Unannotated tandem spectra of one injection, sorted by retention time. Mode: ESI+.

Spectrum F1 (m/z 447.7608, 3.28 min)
87.038 : 36
89.056 : 84
133.085 : 100
135.084 : 43
144.077 : 38
155.099 : 99
164.990 : 37
167.057 : 39
171.078 : 39
171.107 : 43
177.113 : 77
188.100 : 34
188.229 : 40
190.109 : 35
221.136 : 36
243.149 : 34
265.140 : 36
265.164 : 47
267.140 : 41
300.117 : 39
320.170 : 35
337.663 : 35
368.210 : 37
386.937 : 34
393.140 : 36
397.234 : 35
419.697 : 35
427.241 : 42

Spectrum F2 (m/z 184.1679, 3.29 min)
84.964 : 6
89.038 : 7
99.970 : 5
109.068 : 7
115.960 : 7
120.052 : 7
121.064 : 7
121.106 : 7
124.085 : 6
125.093 : 7
127.113 : 5
141.957 : 14
143.958 : 14
143.998 : 5
151.031 : 9
156.139 : 10
157.142 : 9
159.968 : 7
160.053 : 11
165.991 : 6
166.952 : 6
167.108 : 16
173.112 : 6
176.068 : 6
179.001 : 7
181.098 : 6
182.090 : 8
184.169 : 100

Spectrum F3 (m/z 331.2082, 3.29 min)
129.103 : 8
133.084 : 11
149.066 : 7
152.950 : 6
165.090 : 8
167.142 : 7
178.052 : 9
186.977 : 9
188.059 : 7
199.146 : 7
210.065 : 9
211.004 : 8
213.954 : 6
216.178 : 7
225.058 : 6
227.048 : 7
251.095 : 10
258.078 : 7
269.102 : 9
274.173 : 7
275.040 : 7
287.098 : 8
295.053 : 7
296.107 : 11
301.698 : 7
309.047 : 9
329.197 : 7
331.209 : 100

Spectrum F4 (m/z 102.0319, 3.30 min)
79.017 : 51
82.018 : 14
88.022 : 100
90.018 : 18
91.027 : 14
97.027 : 31
99.933 : 4

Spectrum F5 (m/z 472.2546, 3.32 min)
89.060 : 17
102.067 : 10
109.101 : 10
111.068 : 10
124.078 : 9
133.087 : 12
155.096 : 11
177.110 : 23
178.115 : 12
199.122 : 15
221.139 : 28
232.132 : 9
233.077 : 13
243.152 : 14
251.108 : 9
263.125 : 14
265.137 : 9
289.133 : 11
295.690 : 10
348.096 : 9
374.203 : 9
428.048 : 9
434.055 : 9
449.963 : 9
455.294 : 9
470.213 : 9
470.265 : 13
472.258 : 100

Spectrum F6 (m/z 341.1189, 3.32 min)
81.091 : 71
83.052 : 61
115.070 : 88
136.043 : 63
149.127 : 66
153.032 : 61
160.991 : 65
163.071 : 69
169.041 : 65
171.073 : 78
173.123 : 63
181.050 : 64
191.038 : 84
193.123 : 67
201.095 : 69
218.076 : 77
223.068 : 60
226.074 : 63
257.072 : 64
258.814 : 100
260.138 : 64
261.156 : 60
276.726 : 71
297.197 : 70
325.110 : 79
328.142 : 90
331.692 : 89
339.182 : 79

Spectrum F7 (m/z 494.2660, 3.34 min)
89.059 : 4
133.085 : 4
149.059 : 3
151.045 : 3
166.084 : 3
177.114 : 3
199.127 : 3
210.118 : 3
213.137 : 4
225.181 : 3
232.135 : 3
233.076 : 4
243.158 : 5
263.151 : 3
265.163 : 3
289.135 : 3
338.084 : 3
372.166 : 3
383.808 : 3
412.968 : 3
465.929 : 3
471.094 : 3
483.284 : 4
483.683 : 3
491.760 : 8
491.784 : 5
492.314 : 3
494.271 : 100

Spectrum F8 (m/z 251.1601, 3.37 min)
95.004 : 11
123.063 : 13
133.104 : 12
135.036 : 14
157.088 : 13
159.068 : 12
163.112 : 11
165.095 : 11
166.058 : 18
171.079 : 15
189.131 : 11
193.015 : 10
193.129 : 13
199.141 : 11
203.064 : 11
204.180 : 17
207.085 : 17
217.116 : 11
221.084 : 14
226.802 : 19
228.105 : 11
228.998 : 12
230.024 : 12
233.155 : 10
234.147 : 15
238.113 : 13
247.933 : 11
251.161 : 100

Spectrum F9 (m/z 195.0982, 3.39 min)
86.092 : 18
117.086 : 26
125.047 : 5
127.011 : 11
131.945 : 21
138.061 : 17
149.018 : 21
151.107 : 20
152.053 : 18
154.970 : 20
164.064 : 24
166.936 : 21
171.073 : 18
172.958 : 16
177.092 : 12
177.938 : 10
179.062 : 17
182.114 : 24
189.123 : 21
195.097 : 100

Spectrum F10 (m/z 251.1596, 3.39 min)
120.079 : 18
121.034 : 19
137.004 : 19
147.081 : 22
152.075 : 21
155.074 : 22
156.993 : 30
163.124 : 19
171.105 : 21
175.113 : 29
183.999 : 20
192.140 : 25
193.082 : 19
201.044 : 24
205.102 : 19
206.087 : 24
208.117 : 27
209.155 : 27
213.748 : 22
217.089 : 25
225.004 : 19
229.110 : 32
229.984 : 21
235.169 : 24
245.987 : 21
249.106 : 20
249.150 : 22
251.160 : 100

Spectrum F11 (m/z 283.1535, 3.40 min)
89.057 : 60
95.050 : 58
107.080 : 63
128.051 : 82
129.110 : 59
137.015 : 63
148.991 : 64
153.051 : 59
178.012 : 60
181.054 : 83
183.100 : 54
199.062 : 70
199.197 : 66
202.075 : 78
207.091 : 71
221.034 : 68
223.092 : 74
224.127 : 55
226.098 : 68
239.164 : 60
243.235 : 100
247.168 : 58
265.085 : 67
265.134 : 74
266.217 : 55
267.166 : 72
273.103 : 70
281.134 : 64

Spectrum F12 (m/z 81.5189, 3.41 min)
79.014 : 100

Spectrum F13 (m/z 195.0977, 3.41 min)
109.002 : 18
115.999 : 14
133.098 : 16
135.006 : 8
135.084 : 18
135.114 : 14
136.071 : 21
149.018 : 16
149.098 : 15
163.066 : 22
164.061 : 22
165.049 : 3
168.137 : 13
176.068 : 7
187.068 : 22
195.099 : 100

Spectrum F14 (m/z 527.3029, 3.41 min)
80.054 : 30
89.059 : 51
133.087 : 90
144.076 : 100
166.089 : 76
177.113 : 77
181.049 : 63
188.102 : 84
210.116 : 69
221.143 : 36
232.126 : 61
232.130 : 53
254.137 : 61
254.170 : 31
265.165 : 28
269.132 : 29
276.156 : 65
298.168 : 28
299.170 : 31
400.100 : 31
412.168 : 28
481.846 : 30
494.904 : 31
500.289 : 30
505.294 : 30
516.289 : 30
524.284 : 28
527.308 : 66

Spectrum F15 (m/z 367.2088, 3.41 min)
104.056 : 16
112.086 : 14
117.056 : 17
123.045 : 16
124.078 : 13
149.101 : 13
175.100 : 13
194.120 : 14
201.117 : 13
207.077 : 14
232.129 : 13
251.125 : 33
263.103 : 13
264.085 : 13
267.280 : 15
281.120 : 13
303.201 : 13
307.191 : 20
316.084 : 14
323.136 : 14
341.165 : 13
342.217 : 14
349.196 : 13
360.106 : 17
364.390 : 16
365.133 : 21
365.194 : 44
367.211 : 100

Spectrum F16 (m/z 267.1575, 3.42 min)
109.103 : 58
111.006 : 80
111.079 : 78
111.119 : 49
133.102 : 60
136.118 : 40
137.095 : 54
142.056 : 100
147.117 : 56
155.104 : 74
160.989 : 63
161.092 : 56
166.063 : 88
166.143 : 18
174.054 : 64
176.999 : 36
185.097 : 76
187.073 : 80
188.103 : 12
202.911 : 76
208.071 : 49
221.152 : 72
229.080 : 33
231.175 : 70
237.776 : 83
247.090 : 60
249.147 : 74

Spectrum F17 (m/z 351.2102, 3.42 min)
93.043 : 11
93.068 : 13
125.100 : 11
129.101 : 12
166.093 : 16
189.123 : 11
199.095 : 13
202.101 : 12
210.170 : 13
217.125 : 13
235.095 : 13
251.146 : 12
252.074 : 11
263.122 : 12
273.844 : 15
277.107 : 12
283.160 : 12
290.162 : 15
293.130 : 14
295.136 : 15
297.125 : 12
305.141 : 16
318.197 : 18
331.142 : 12
334.198 : 22
343.212 : 12
349.244 : 12
351.214 : 100

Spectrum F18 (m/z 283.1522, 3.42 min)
103.073 : 34
107.082 : 25
122.047 : 32
140.981 : 25
151.071 : 27
159.100 : 26
178.913 : 28
179.102 : 33
189.106 : 24
192.010 : 25
192.913 : 43
201.165 : 27
203.086 : 40
207.099 : 33
217.084 : 39
223.084 : 34
223.132 : 24
223.157 : 32
238.144 : 27
239.134 : 22
247.165 : 30
253.083 : 25
260.074 : 22
263.141 : 35
265.020 : 30
265.134 : 34
281.177 : 22
283.149 : 100

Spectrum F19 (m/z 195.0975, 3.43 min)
89.055 : 12
97.999 : 10
99.040 : 14
107.082 : 16
110.982 : 6
115.062 : 12
130.030 : 19
130.998 : 15
136.081 : 13
136.929 : 14
138.070 : 14
149.127 : 12
151.105 : 12
153.031 : 16
153.100 : 17
153.152 : 6
154.960 : 15
159.058 : 8
164.063 : 14
167.098 : 12
172.979 : 16
177.993 : 10
182.052 : 13
184.074 : 17
184.107 : 3
185.083 : 20
195.097 : 100

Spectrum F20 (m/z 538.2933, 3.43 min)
89.059 : 8
133.083 : 8
146.088 : 6
155.099 : 5
177.111 : 6
177.142 : 6
181.054 : 6
188.106 : 5
199.121 : 11
232.141 : 5
236.121 : 5
241.087 : 5
243.150 : 8
267.147 : 5
331.112 : 5
353.257 : 6
403.095 : 5
484.725 : 5
498.495 : 6
501.273 : 5
520.303 : 7
527.298 : 8
530.613 : 6
531.393 : 5
535.288 : 10
535.835 : 9
536.301 : 6
538.297 : 100

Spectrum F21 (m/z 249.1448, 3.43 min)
80.947 : 14
84.016 : 24
99.078 : 20
102.005 : 18
147.112 : 21
148.021 : 20
173.023 : 23
175.112 : 20
177.113 : 16
181.065 : 26
183.009 : 23
196.086 : 23
204.072 : 17
205.085 : 24
206.052 : 19
206.072 : 23
207.010 : 25
207.079 : 11
226.032 : 27
229.040 : 24
230.126 : 21
231.130 : 17
232.081 : 19
238.968 : 22
249.147 : 100

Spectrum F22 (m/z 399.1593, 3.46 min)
114.086 : 13
139.071 : 18
147.167 : 16
163.109 : 16
188.100 : 19
200.113 : 15
203.078 : 15
209.074 : 14
231.117 : 16
242.212 : 15
253.102 : 15
254.109 : 14
275.195 : 14
289.094 : 17
293.098 : 14
297.104 : 16
331.040 : 17
335.144 : 14
336.147 : 15
344.071 : 17
348.222 : 14
365.070 : 15
365.188 : 21
371.099 : 14
382.880 : 17
386.374 : 15
393.661 : 17
399.162 : 100

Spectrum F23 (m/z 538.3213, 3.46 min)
89.057 : 89
117.094 : 52
131.064 : 50
133.084 : 89
146.095 : 52
155.101 : 50
177.114 : 86
219.120 : 55
221.139 : 54
225.109 : 58
243.154 : 51
265.159 : 56
283.149 : 53
286.104 : 52
287.172 : 100
292.069 : 49
306.181 : 52
310.143 : 49
319.145 : 50
327.166 : 55
372.968 : 60
395.486 : 55
442.848 : 57
479.197 : 69
507.505 : 55
514.504 : 51
518.999 : 56
520.271 : 49

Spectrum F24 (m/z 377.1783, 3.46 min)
101.062 : 44
111.043 : 39
124.083 : 40
157.085 : 40
165.062 : 37
167.028 : 36
176.073 : 45
193.073 : 41
198.944 : 40
203.086 : 36
213.113 : 95
214.114 : 40
222.115 : 36
231.121 : 100
232.127 : 52
299.116 : 36
313.203 : 40
320.198 : 40
323.046 : 36
331.101 : 40
333.238 : 43
334.034 : 47
344.898 : 38
359.168 : 50
359.769 : 36
360.268 : 41
368.149 : 38
368.202 : 51

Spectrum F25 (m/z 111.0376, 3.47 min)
77.995 : 79
88.005 : 28
88.020 : 92
90.998 : 71
92.063 : 48
97.010 : 87
97.028 : 100
99.883 : 35
99.953 : 31
100.007 : 77
100.029 : 91
101.116 : 39
107.010 : 73
109.039 : 16

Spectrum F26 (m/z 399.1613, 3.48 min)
86.096 : 17
163.068 : 13
167.065 : 13
171.065 : 14
177.084 : 14
177.115 : 19
188.043 : 15
188.109 : 24
189.095 : 13
203.100 : 14
205.002 : 17
219.111 : 22
255.106 : 14
270.121 : 15
279.148 : 16
284.165 : 13
289.809 : 20
299.197 : 13
307.084 : 15
312.133 : 17
326.853 : 14
334.099 : 16
339.186 : 16
341.124 : 12
369.127 : 15
372.899 : 14
396.886 : 17
399.162 : 100

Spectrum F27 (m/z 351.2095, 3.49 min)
109.039 : 45
110.070 : 42
112.113 : 61
120.046 : 43
137.095 : 42
169.093 : 36
182.108 : 42
183.025 : 40
183.152 : 42
198.181 : 42
214.103 : 54
231.045 : 38
237.122 : 52
241.074 : 38
249.040 : 37
258.174 : 40
269.153 : 41
277.100 : 100
288.056 : 42
290.219 : 37
292.264 : 37
304.175 : 51
311.080 : 41
326.108 : 57
328.189 : 42
333.169 : 36
335.178 : 39
349.198 : 38

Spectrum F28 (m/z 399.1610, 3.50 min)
112.071 : 11
133.088 : 12
135.005 : 11
149.127 : 11
160.116 : 10
169.036 : 11
171.000 : 10
195.108 : 11
197.009 : 12
211.137 : 10
217.057 : 11
223.106 : 12
231.123 : 14
243.105 : 10
254.147 : 11
277.130 : 12
284.138 : 13
315.666 : 11
352.151 : 13
361.163 : 11
362.212 : 12
378.140 : 10
393.980 : 12
394.055 : 11
395.194 : 12
397.212 : 13
397.270 : 12
399.163 : 100

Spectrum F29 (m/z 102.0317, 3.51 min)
79.018 : 79
81.912 : 10
82.914 : 14
84.961 : 44
85.083 : 16
88.021 : 100
88.038 : 20
91.027 : 25
97.028 : 66
100.029 : 15
100.120 : 5

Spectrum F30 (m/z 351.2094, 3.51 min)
93.072 : 34
99.056 : 34
119.084 : 35
121.040 : 42
124.049 : 32
125.091 : 33
138.963 : 37
163.071 : 43
182.041 : 37
185.012 : 40
192.115 : 37
203.046 : 38
217.068 : 41
225.168 : 39
270.913 : 49
271.156 : 42
287.162 : 35
289.223 : 38
291.152 : 34
295.221 : 38
307.136 : 36
315.101 : 40
315.178 : 49
320.789 : 59
331.967 : 49
333.176 : 34
341.131 : 44
349.199 : 100

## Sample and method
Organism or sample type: Homo sapiens
Instrument: maXis
This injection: extract: ethanol-water (1:1); material: hand skin swab; method: maXis Impact, ESI positive; time: 4 months after first collection (Time2)
Title: Trace detection 10 volunteers 4 months later Time2
Repository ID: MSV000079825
